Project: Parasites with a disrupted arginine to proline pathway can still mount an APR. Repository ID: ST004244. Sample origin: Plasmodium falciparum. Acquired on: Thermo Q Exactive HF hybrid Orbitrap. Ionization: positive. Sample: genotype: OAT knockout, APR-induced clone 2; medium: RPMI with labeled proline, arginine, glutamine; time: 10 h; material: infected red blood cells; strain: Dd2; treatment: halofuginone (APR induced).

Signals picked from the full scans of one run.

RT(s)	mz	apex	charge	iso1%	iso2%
410	81.729	6.3e5	-	-	-
410	81.729	4.2e5	-	-	-
410	183.640	3.7e5	2	13	-
410	182.985	6.0e5	-	-	-
411	730.538	3.2e6	-	-	-
411	728.521	6.1e5	1	56	-
411	774.564	4.6e5	1	42	-
411	81.618	1.4e6	-	-	-
411	718.537	1.1e6	1	42	-
411	258.170	9.1e5	1	15	-
411	720.589	4.4e5	1	45	15
411	158.027	9.4e5	-	-	-
411	100.076	2.4e6	-	-	-
411	101.071	1.4e6	-	-	-
411	81.618	7.7e5	-	-	-
411	144.982	6.0e5	-	-	-
411	130.159	5.1e5	-	-	-
412	704.522	1.3e6	1	42	-
412	100.076	2.4e6	-	-	-
412	158.027	1.2e6	-	-	-
413	138.128	5.5e5	-	-	-
413	144.982	6.0e5	1	7	-
413	100.076	2.5e6	-	-	-
413	196.170	2.6e6	-	-	-
414	199.189	4.9e5	-	-	-
414	100.076	2.5e6	-	-	-
414	102.128	9.0e5	-	-	-
414	128.131	6.7e5	-	-	-
414	130.159	6.3e5	-	-	-
414	143.118	7.5e5	1	9	-
414	138.128	2.7e6	1	12	-
414	158.027	1.1e6	-	-	-
414	173.130	1.1e6	-	-	-
415	187.225	9.2e5	-	-	-
415	127.125	7.3e5	-	-	-
415	166.086	6.0e5	-	-	-
415	129.134	4.3e5	-	-	-
416	100.076	2.6e6	-	-	-
416	166.086	8.0e5	-	-	-
416	678.506	4.1e5	1	42	10
416	100.076	2.3e6	-	-	-
416	218.100	6.3e5	-	-	-
416	196.170	2.8e6	-	-	-
416	127.125	1.7e6	1	8	3
416	74.096	1.5e6	-	-	-
416	130.159	6.0e5	-	-	-
417	187.225	9.8e5	-	-	-
417	158.027	1.5e6	-	-	-
417	216.085	9.0e5	-	-	-
417	172.133	4.5e5	-	-	-
418	199.189	5.0e5	1	6	-
418	141.000	4.3e5	-	-	-
419	250.180	2.1e6	1	16	-
419	279.093	7.7e5	-	-	-
419	141.000	4.3e5	-	-	-
420	130.159	6.9e5	-	-	-
420	196.170	2.7e6	-	-	-
420	187.225	1.0e6	-	-	-
420	100.076	2.4e6	-	-	-
420	146.165	5.2e5	-	-	-
420	101.071	1.8e6	-	-	-
421	141.959	5.3e5	1	4	-
421	158.027	1.1e6	-	-	-
422	124.087	2.8e6	-	-	-
422	158.154	3.5e5	1	9	-
422	74.096	1.9e6	-	-	-
422	144.982	1.0e6	1	5	45
423	158.027	1.0e6	-	-	-
423	146.165	5.8e5	-	-	-
423	124.087	3.1e6	-	-	-
423	196.170	2.6e6	-	-	-
423	100.076	2.4e6	-	-	-
423	195.088	5.5e5	-	-	-
423	343.295	3.5e5	-	-	-
424	182.985	9.0e5	1	5	13
424	130.159	5.9e5	-	-	-
424	523.855	5.0e5	1	32	12
424	118.086	3.8e5	1	7	-
424	152.107	2.4e6	-	-	-
424	74.096	2.0e6	-	-	-
424	144.982	1.1e6	-	-	-
424	141.959	7.2e5	-	-	-
425	174.137	1.5e6	-	-	-
425	141.000	4.2e5	-	-	-
425	102.128	7.8e5	-	-	-
425	196.170	2.7e6	-	-	-
425	100.076	2.4e6	-	-	-
425	74.096	2.2e6	-	-	-
426	216.085	8.3e5	-	-	-
427	100.076	2.2e6	-	-	-
427	118.065	4.4e5	-	-	-
427	74.096	2.1e6	-	-	-
427	138.128	4.5e5	-	-	-
427	130.159	5.4e5	-	-	-
427	146.165	5.3e5	-	-	-
427	90.091	3.8e5	1	7	-
428	196.170	2.6e6	1	13	-
428	100.076	2.3e6	-	-	-
428	184.073	4.3e5	1	6	-
428	144.982	5.4e5	-	-	-
428	146.165	5.3e5	-	-	-
428	192.160	5.0e5	-	-	-
428	132.102	3.9e5	-	-	-
429	158.027	1.2e6	-	-	-
429	678.469	9.5e5	1	39	9
429	216.085	8.2e5	-	-	-
429	74.096	2.4e6	-	-	-
430	101.071	1.2e6	1	6	-
430	787.668	1.1e6	1	42	11
430	132.102	1.0e6	-	-	-
430	785.652	5.2e5	1	45	-
430	231.116	5.4e5	-	-	-
430	141.000	4.9e5	-	-	-
430	118.065	4.2e5	-	-	-
430	130.159	5.3e5	-	-	-
430	86.096	4.1e5	-	-	-
431	100.076	2.3e6	-	-	-
431	132.102	1.4e6	1	6	-
431	102.128	7.5e5	-	-	-
432	146.165	6.8e5	-	-	-
432	676.453	5.2e5	1	44	-
432	130.159	5.9e5	-	-	-
432	118.065	4.5e5	-	-	-
432	196.170	2.7e6	1	14	-
432	172.133	4.3e5	-	-	-
432	144.982	6.4e5	-	-	-
433	158.027	1.3e6	-	-	-
433	132.102	5.3e5	-	-	-
434	195.088	5.2e5	-	-	-
434	733.622	3.2e5	1	47	11
434	144.982	4.3e5	-	-	-
434	231.116	4.8e5	-	-	-
435	216.085	7.8e5	-	-	-
435	196.170	2.7e6	-	-	-
435	100.076	2.2e6	1	6	-
435	194.154	3.5e5	-	-	-
435	650.439	2.9e6	1	37	8
435	124.087	1.1e6	-	-	-
435	187.225	9.9e5	-	-	-
435	279.093	8.8e5	-	-	-
435	146.165	7.3e5	-	-	-
435	318.167	6.9e5	1	15	-
435	666.434	5.5e5	1	38	7
435	172.133	4.0e5	-	-	-
435	118.086	3.4e5	-	-	-
436	100.076	2.3e6	-	-	-
436	130.159	5.8e5	-	-	-
436	174.137	3.3e5	-	-	-
436	196.170	2.6e6	-	-	-
436	100.076	2.2e6	-	-	-
437	130.159	5.6e5	-	-	-
437	731.606	9.6e5	1	47	9
437	705.590	5.5e5	1	41	11
437	141.000	4.5e5	-	-	-
438	196.170	2.6e6	-	-	-
438	172.133	3.9e5	-	-	-
438	302.196	3.8e5	1	18	-
438	100.076	2.2e6	-	-	-
438	124.087	9.3e5	-	-	-
438	144.982	4.5e5	-	-	-
438	729.590	3.7e5	1	44	-
438	132.102	1.0e6	1	7	-
438	101.071	3.6e5	-	-	-
439	158.027	1.3e6	-	-	-
439	216.085	8.5e5	-	-	-
439	141.000	4.6e5	-	-	-
439	146.165	6.8e5	-	-	-
439	197.173	3.5e5	-	-	-
439	172.133	4.1e5	-	-	-
440	196.170	2.5e6	-	-	-
440	144.982	4.2e5	-	-	-
440	124.087	8.8e5	-	-	-
440	118.065	3.6e5	-	-	-
440	260.124	3.3e5	1	13	-
441	216.085	6.5e5	-	-	-
441	636.423	5.3e5	1	37	8
441	184.073	4.6e5	1	7	-
441	144.982	3.7e5	-	-	-
441	100.076	2.2e6	-	-	-
441	118.086	3.5e5	-	-	-
441	197.173	3.3e5	-	-	-
442	172.133	3.9e5	-	-	-
442	118.066	3.8e5	-	-	-
442	701.558	6.3e5	1	46	-
443	146.165	6.1e5	-	-	-
443	86.096	4.6e5	-	-	-
443	226.951	2.3e6	-	-	-
443	158.027	1.2e6	-	-	-
443	141.000	4.3e5	-	-	-
443	104.107	3.6e5	-	-	-
443	100.076	2.3e6	-	-	-
443	158.964	1.3e6	-	-	-
443	102.128	7.3e5	-	-	-
443	236.164	5.1e5	-	-	-
444	144.982	4.2e5	-	-	-
444	199.189	3.9e5	-	-	-
445	725.556	2.8e6	1	43	10
445	793.543	6.0e5	1	45	11
445	723.540	3.7e5	1	54	-
445	236.164	2.1e6	1	14	-
445	711.540	3.6e5	1	36	-
446	228.955	3.1e6	-	-	-
446	697.524	3.9e5	1	56	-
448	703.364	1.2e6	-	-	-
448	668.869	2.8e6	-	-	-
448	91.980	1.6e6	-	-	-
448	737.358	1.5e6	-	-	-
448	70.540	7.0e5	-	-	-
448	107.727	6.9e5	-	-	-
448	90.730	6.5e5	-	-	-
448	78.094	6.0e5	-	-	-
448	107.728	5.5e5	-	-	-
448	85.648	4.7e5	-	-	-
448	70.541	4.3e5	-	-	-
448	124.724	4.0e5	-	-	-
448	420.884	3.9e5	-	-	-
448	635.377	3.6e5	-	-	-
448	78.095	3.4e5	-	-	-
448	669.371	7.0e5	2	55	-
448	237.075	4.3e5	-	-	-
449	132.003	7.9e5	-	-	-
449	364.930	1.7e6	-	-	-
449	160.968	7.8e5	-	-	-
449	432.917	2.1e6	1	9	-
449	295.942	1.6e6	1	33	-
449	568.892	1.3e6	-	-	-
449	90.731	4.7e5	-	-	-
449	771.351	1.3e6	-	-	-
450	226.960	1.2e6	-	-	-
450	362.912	4.9e5	-	-	-
450	159.967	2.0e6	-	-	-
450	226.941	9.8e5	-	-	-
450	600.882	4.8e5	-	-	-
450	226.965	4.3e5	-	-	-
451	226.969	4.3e5	-	-	-
453	102.128	7.4e5	-	-	-
454	158.961	4.0e5	-	-	-
454	198.185	2.3e6	-	-	-
454	216.085	7.4e5	-	-	-
454	74.096	2.8e6	-	-	-
455	102.128	9.2e5	1	11	-
455	196.170	1.9e6	-	-	-
455	158.027	1.0e6	-	-	-
456	118.123	7.2e5	-	-	-
456	99.092	3.3e5	-	-	-
456	216.923	1.3e6	-	-	-
456	218.920	4.3e5	-	-	-
456	80.948	4.3e5	-	-	-
456	352.897	4.2e5	-	-	-
456	164.930	5.9e5	-	-	-
457	158.027	1.2e6	-	-	-
457	72.081	3.6e5	-	-	-
457	198.185	2.7e6	-	-	-
457	196.170	2.2e6	-	-	-
457	142.948	1.2e6	-	-	-
457	118.123	9.8e5	1	7	-
457	254.899	8.1e5	-	-	-
458	186.912	1.2e6	-	-	-
458	442.049	3.9e5	-	-	-
458	238.088	5.8e5	1	9	-
458	374.062	3.2e5	-	-	-
458	187.225	9.7e5	-	-	-
458	730.811	4.6e5	-	-	-
458	572.854	4.0e5	-	-	-
459	262.907	2.3e6	-	-	-
459	526.849	1.3e6	1	7	4
459	458.861	1.1e6	-	-	-
459	594.836	9.4e5	1	9	-
459	662.823	6.3e5	1	8	-
459	80.131	2.9e6	1	6	-
459	390.874	1.8e6	1	5	2
459	124.938	1.0e6	-	-	-
459	186.912	2.1e6	-	-	-
459	102.128	8.5e5	-	-	-
459	436.879	2.6e6	1	5	-
459	306.075	2.5e6	-	-	-
459	368.892	2.4e6	-	-	-
459	510.833	1.5e6	1	6	4
459	504.867	1.5e6	-	-	-
460	578.820	8.5e5	-	-	-
460	646.807	4.5e5	-	-	-
460	442.845	2.6e6	-	-	-
460	278.923	1.1e6	-	-	-
460	144.952	3.8e5	-	-	-
460	328.852	3.5e5	-	-	-
460	316.175	3.3e5	1	14	-
461	124.938	1.8e6	-	-	-
461	216.085	8.9e5	-	-	-
461	166.934	4.0e5	-	-	-
461	652.773	3.8e5	-	-	-
461	404.847	3.2e6	-	-	-
461	306.870	3.0e6	-	-	-
461	426.829	2.0e6	-	-	-
461	524.806	9.3e5	-	-	-
461	516.799	9.0e5	-	-	-
461	494.817	8.9e5	-	-	-
461	240.925	7.5e5	-	-	-
461	448.811	6.5e5	-	-	-
461	584.786	5.9e5	-	-	-
461	420.863	5.0e5	-	-	-
461	199.189	4.6e5	-	-	-
461	472.835	3.4e5	-	-	-
461	590.752	3.4e5	-	-	-
461	244.896	9.5e5	-	-	-
461	330.894	7.6e5	-	-	-
461	118.123	7.2e5	-	-	-
461	546.789	6.4e5	-	-	-
461	568.770	5.1e5	-	-	-
461	622.782	4.6e5	-	-	-
461	288.860	3.6e5	-	-	-
461	600.801	3.4e5	-	-	-
462	141.000	5.5e5	-	-	-
462	502.824	1.3e6	-	-	-
462	124.087	8.0e5	-	-	-
462	183.975	4.8e5	-	-	-
462	164.934	3.3e5	-	-	-
462	194.115	1.3e6	-	-	-
462	187.225	1.0e6	-	-	-
462	360.883	3.9e5	-	-	-
463	144.982	5.9e5	-	-	-
463	102.128	9.6e5	-	-	-
463	196.170	2.3e6	-	-	-
464	100.076	2.5e6	-	-	-
464	124.938	1.7e6	-	-	-
464	124.087	8.1e5	-	-	-
464	108.084	1.1e6	-	-	-
464	140.068	5.1e5	-	-	-
465	194.115	1.4e6	1	11	-
465	106.086	5.5e5	-	-	-
465	124.938	1.3e6	-	-	-
466	196.170	2.4e6	-	-	-
466	108.084	1.4e6	-	-	-
466	130.159	6.3e5	-	-	-
466	104.071	5.8e5	-	-	-
466	152.048	5.5e5	-	-	-
466	90.073	3.3e5	-	-	-
466	158.027	1.4e6	-	-	-
466	180.904	6.9e5	-	-	-
466	600.325	3.3e5	1	28	-
466	118.065	4.7e5	-	-	-
467	122.925	7.7e5	-	-	-
467	126.137	5.4e5	-	-	-
467	124.087	7.4e5	-	-	-
467	100.076	2.6e6	-	-	-
467	158.027	1.3e6	-	-	-
467	102.128	8.2e5	-	-	-
467	197.041	5.4e5	-	-	-
468	216.085	7.7e5	-	-	-
468	141.000	5.0e5	-	-	-
468	158.922	2.6e6	-	-	-
468	122.925	2.3e6	-	-	-
468	158.027	1.3e6	-	-	-
468	458.819	3.7e5	-	-	-
469	174.938	1.2e6	-	-	-
469	338.860	9.6e5	-	-	-
469	174.896	7.0e5	-	-	-
469	124.938	6.3e5	-	-	-
469	390.832	5.8e5	-	-	-
469	384.866	5.6e5	-	-	-
469	219.023	4.7e5	-	-	-
469	398.839	3.5e5	-	-	-
469	287.010	3.2e5	-	-	-
469	153.077	2.9e6	-	-	-
469	248.891	2.8e6	-	-	-
469	316.878	1.7e6	-	-	-
469	278.880	1.3e6	-	-	-
469	378.900	1.1e6	1	7	8
469	270.873	9.3e5	-	-	-
469	197.041	9.2e5	-	-	-
469	148.060	8.8e5	1	7	-
469	322.844	4.9e5	-	-	-
469	452.853	4.7e5	-	-	-
469	234.997	3.3e5	-	-	-
469	300.862	1.1e6	-	-	-
469	310.912	9.7e5	1	5	-
469	446.887	7.1e5	1	8	8
469	135.067	4.9e5	-	-	-
469	368.850	4.5e5	-	-	-
470	174.938	1.4e6	-	-	-
470	213.015	4.3e5	-	-	-
470	274.873	1.3e6	-	-	-
470	174.896	1.3e6	-	-	-
470	252.045	5.2e5	-	-	-
470	118.065	5.1e5	-	-	-
470	182.902	6.2e5	-	-	-
470	260.897	6.7e5	-	-	-
470	286.847	4.0e5	-	-	-
470	478.835	4.0e5	-	-	-
470	468.827	3.6e5	-	-	-
471	332.852	1.1e6	-	-	-
471	462.861	6.5e5	-	-	-
471	400.839	5.1e5	-	-	-
471	348.826	4.7e5	-	-	-
471	294.854	4.0e5	-	-	-
471	264.865	1.4e6	-	-	-
471	394.874	9.3e5	-	-	-
471	124.087	7.1e5	-	-	-
471	198.876	6.1e5	-	-	-
471	316.836	5.8e5	-	-	-
471	410.848	4.9e5	1	6	20
